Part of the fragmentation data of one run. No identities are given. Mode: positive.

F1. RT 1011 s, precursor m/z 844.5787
212.200 = 215, 316.180 = 1000, 317.183 = 202, 318.186 = 41, 334.191 = 359, 335.193 = 64, 385.239 = 63, 403.250 = 87, 571.374 = 896, 572.376 = 388, 573.378 = 117

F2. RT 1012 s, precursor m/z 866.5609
212.201 = 122, 234.183 = 50, 283.121 = 107, 316.180 = 51, 326.175 = 128, 356.173 = 439, 357.176 = 78, 358.179 = 27, 425.232 = 132, 426.235 = 32, 443.244 = 129, 444.247 = 37, 538.314 = 28, 593.357 = 42, 596.332 = 31, 611.370 = 127, 612.370 = 55, 680.426 = 161, 681.427 = 77, 793.507 = 48, 794.510 = 34, 866.560 = 1000

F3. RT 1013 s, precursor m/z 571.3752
127.111 = 317, 144.137 = 201, 156.138 = 78, 186.106 = 128, 204.117 = 128, 212.200 = 591, 213.203 = 77, 216.116 = 64, 218.132 = 53, 222.127 = 212, 234.128 = 88, 254.169 = 161, 272.179 = 245, 290.190 = 152, 296.195 = 55, 316.180 = 720, 317.183 = 137, 334.192 = 291, 335.193 = 67, 385.238 = 66, 403.249 = 137, 571.374 = 1000

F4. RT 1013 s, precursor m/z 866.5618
212.201 = 114, 234.182 = 63, 283.121 = 136, 316.181 = 58, 326.176 = 153, 356.173 = 482, 357.175 = 94, 425.230 = 158, 426.233 = 42, 443.241 = 122, 444.244 = 31, 538.315 = 35, 573.381 = 40, 593.358 = 33, 611.367 = 143, 612.369 = 64, 680.424 = 180, 681.426 = 86, 682.429 = 33, 793.507 = 58, 794.511 = 37, 866.560 = 1000

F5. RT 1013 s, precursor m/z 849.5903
212.200 = 215, 213.203 = 90, 214.207 = 56, 290.190 = 53, 316.180 = 1000, 317.182 = 450, 318.185 = 287, 319.188 = 121, 320.192 = 81, 321.194 = 65, 334.191 = 395, 335.193 = 161, 336.196 = 110, 403.250 = 71, 571.375 = 399, 572.376 = 457, 573.378 = 631, 574.381 = 369, 575.384 = 254, 576.386 = 173, 577.390 = 114, 578.389 = 53

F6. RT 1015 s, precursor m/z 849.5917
212.201 = 243, 213.204 = 84, 214.207 = 62, 316.181 = 1000, 317.182 = 432, 318.185 = 276, 319.187 = 123, 320.192 = 89, 321.193 = 51, 334.192 = 357, 335.193 = 155, 336.197 = 99, 385.237 = 50, 403.249 = 73, 571.374 = 380, 572.377 = 390, 573.380 = 613, 574.381 = 343, 575.385 = 221, 576.387 = 143, 577.390 = 98, 578.392 = 50

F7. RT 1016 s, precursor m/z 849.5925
212.201 = 241, 213.203 = 74, 214.207 = 59, 316.180 = 1000, 317.182 = 465, 318.185 = 319, 319.187 = 121, 320.191 = 86, 321.192 = 50, 334.191 = 333, 335.193 = 156, 336.195 = 102, 385.239 = 53, 403.248 = 73, 404.249 = 51, 571.374 = 376, 572.376 = 435, 573.378 = 612, 574.381 = 356, 575.385 = 242, 576.387 = 145, 577.390 = 86

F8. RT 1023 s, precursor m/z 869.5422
212.200 = 336, 326.175 = 83, 336.187 = 169, 354.196 = 112, 356.172 = 213, 372.208 = 141, 406.266 = 199, 424.275 = 129, 436.262 = 132, 438.256 = 87, 454.273 = 112, 466.260 = 201, 467.261 = 83, 468.258 = 92, 484.271 = 251, 485.274 = 80, 596.333 = 1000, 597.334 = 549, 598.336 = 207, 680.424 = 99, 866.561 = 416, 867.562 = 536

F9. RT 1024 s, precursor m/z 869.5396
212.201 = 355, 336.188 = 130, 354.197 = 99, 356.173 = 173, 372.208 = 134, 406.266 = 201, 407.266 = 81, 424.275 = 137, 436.261 = 128, 437.265 = 67, 438.256 = 121, 454.274 = 113, 466.261 = 166, 468.255 = 98, 484.270 = 206, 485.273 = 109, 594.343 = 67, 596.335 = 1000, 597.335 = 554, 598.338 = 174, 866.560 = 319, 867.561 = 334

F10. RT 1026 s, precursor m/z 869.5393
212.201 = 364, 336.186 = 148, 354.199 = 123, 356.174 = 166, 372.210 = 201, 406.265 = 196, 424.276 = 149, 425.277 = 73, 436.262 = 138, 438.258 = 102, 454.274 = 101, 466.261 = 151, 467.262 = 85, 484.271 = 282, 485.273 = 109, 566.337 = 81, 596.334 = 1000, 597.335 = 509, 598.338 = 211, 866.564 = 308, 867.563 = 334, 869.545 = 145

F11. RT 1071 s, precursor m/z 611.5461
73.052 = 53, 86.060 = 90, 100.076 = 42, 114.091 = 66, 157.146 = 411, 158.148 = 40, 189.136 = 42, 227.212 = 153, 244.214 = 1000, 245.217 = 157, 274.212 = 70

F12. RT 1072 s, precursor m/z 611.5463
73.053 = 46, 86.060 = 98, 100.076 = 49, 114.091 = 45, 157.146 = 407, 158.149 = 44, 189.136 = 53, 227.212 = 180, 244.214 = 1000, 245.217 = 149, 274.212 = 55

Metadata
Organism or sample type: Burkholderia cenocepacia
Acquired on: impact II
Medium: M9 minimal medium
Genotype: wild type
Strain: K56-2
Extract: C18 SPE
Method: positive mode, impact II
Study: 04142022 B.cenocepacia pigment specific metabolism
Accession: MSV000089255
